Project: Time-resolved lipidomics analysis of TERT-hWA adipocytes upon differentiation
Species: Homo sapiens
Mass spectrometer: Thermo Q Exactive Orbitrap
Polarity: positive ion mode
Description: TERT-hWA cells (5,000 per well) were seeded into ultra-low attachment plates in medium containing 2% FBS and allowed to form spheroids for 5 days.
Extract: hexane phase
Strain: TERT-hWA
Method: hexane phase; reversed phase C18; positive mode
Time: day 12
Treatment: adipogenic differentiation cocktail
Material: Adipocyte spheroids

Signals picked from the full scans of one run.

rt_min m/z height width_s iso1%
7.39 534.416 5.7e4 38 -
7.39 538.800 5.4e4 348 -
7.39 603.424 4.9e4 33 -
7.39 492.357 4.7e4 30 -
7.39 388.255 4.6e4 372 -
7.39 747.481 3.6e4 16 -
7.39 615.488 3.4e4 278 -
7.43 571.379 3.1e5 14 50
7.43 515.316 3.0e5 8 50
7.43 593.361 2.0e5 11 -
7.43 289.180 7.8e4 35 -
7.43 376.379 5.7e4 48 -
7.43 274.165 3.2e4 202 -
7.43 428.839 2.9e4 27 -
7.48 525.300 2.5e5 11 46
7.48 469.364 7.4e4 41 44
7.48 258.170 4.0e4 267 -
7.48 422.290 3.5e4 127 -
7.52 472.437 2.4e5 24 33
7.52 444.405 1.7e5 33 23
7.52 421.310 1.4e5 11 -
7.52 426.842 6.6e4 588 -
7.52 541.451 2.9e4 59 -
7.52 459.348 2.8e4 14 -
7.52 377.326 2.8e4 16 -
7.57 427.379 1.2e5 24 -
7.57 724.507 5.8e4 16 -
7.57 504.860 5.2e4 364 -
7.57 281.211 2.8e4 40 -
7.61 340.358 1.1e5 13 -
7.61 493.371 4.9e4 33 -
7.61 299.258 3.7e4 208 -
7.61 409.234 3.6e4 148 -
7.61 550.474 3.5e4 27 -
7.61 497.831 3.1e4 19 -
7.66 929.685 2.3e5 14 58
7.66 307.190 1.8e5 14 -
7.66 649.402 1.7e5 11 -
7.66 492.435 8.3e4 35 -
7.66 562.484 6.1e4 35 75
7.66 893.686 4.4e4 22 -
7.66 255.196 4.3e4 394 -
7.66 287.155 3.0e4 197 -
7.66 557.446 3.0e4 108 -
7.66 430.841 2.7e4 56 -
7.70 442.390 2.8e4 32 -
7.75 463.319 9.1e4 46 32
7.75 605.440 5.7e4 21 -
7.75 375.067 3.4e4 267 -
7.75 346.010 2.7e4 19 -
7.79 470.812 6.1e4 383 -
7.79 943.700 2.5e4 13 -
7.84 368.883 9.9e4 681 -
7.84 496.380 7.6e4 11 -
7.84 436.871 7.3e4 361 -
7.84 290.196 3.5e4 175 -
7.84 630.806 3.0e4 178 -
7.88 432.300 2.8e5 13 33
7.88 448.274 7.3e4 11 -
7.88 448.436 5.0e4 27 -
7.88 304.300 3.1e4 154 -
7.88 400.903 2.8e4 27 -
7.92 513.301 1.6e5 13 -
7.92 461.307 9.1e4 13 34
7.92 371.885 2.6e4 27 -
7.92 537.167 2.5e4 11 -
7.97 604.437 5.2e4 11 -
8.02 648.194 6.1e4 21 58
8.02 508.858 2.3e4 29 -
8.06 694.461 2.7e5 11 50
8.06 516.427 2.7e5 21 34
8.06 722.492 2.1e5 11 -
8.06 521.382 1.9e5 24 36
8.06 544.458 1.7e5 21 36
8.06 677.433 9.4e4 11 -
8.06 592.552 4.6e4 11 -
8.06 373.140 4.2e4 383 -
8.06 398.890 2.7e4 59 -
8.06 368.265 2.6e4 21 -
8.06 265.180 2.5e4 27 -
8.06 432.281 2.4e4 19 -
8.10 537.356 6.9e4 24 -
8.10 288.181 3.5e4 186 -
8.10 283.190 3.3e4 162 -
8.10 253.142 2.3e4 78 -
8.15 686.183 2.7e5 13 62
8.15 393.339 1.2e5 24 -
8.15 269.075 4.6e4 409 -
8.15 286.202 3.0e4 181 -
8.19 490.393 2.4e5 19 27
8.19 467.317 1.9e5 19 26
8.19 445.335 5.0e4 21 -
8.19 483.292 4.0e4 16 -
8.19 257.100 2.6e4 27 -
8.19 371.102 2.6e4 13 -
8.19 820.778 2.4e4 35 -
8.24 475.379 1.9e5 35 30
8.24 497.361 1.8e5 32 37
8.24 654.248 9.3e4 19 57
8.24 462.147 6.5e4 94 -
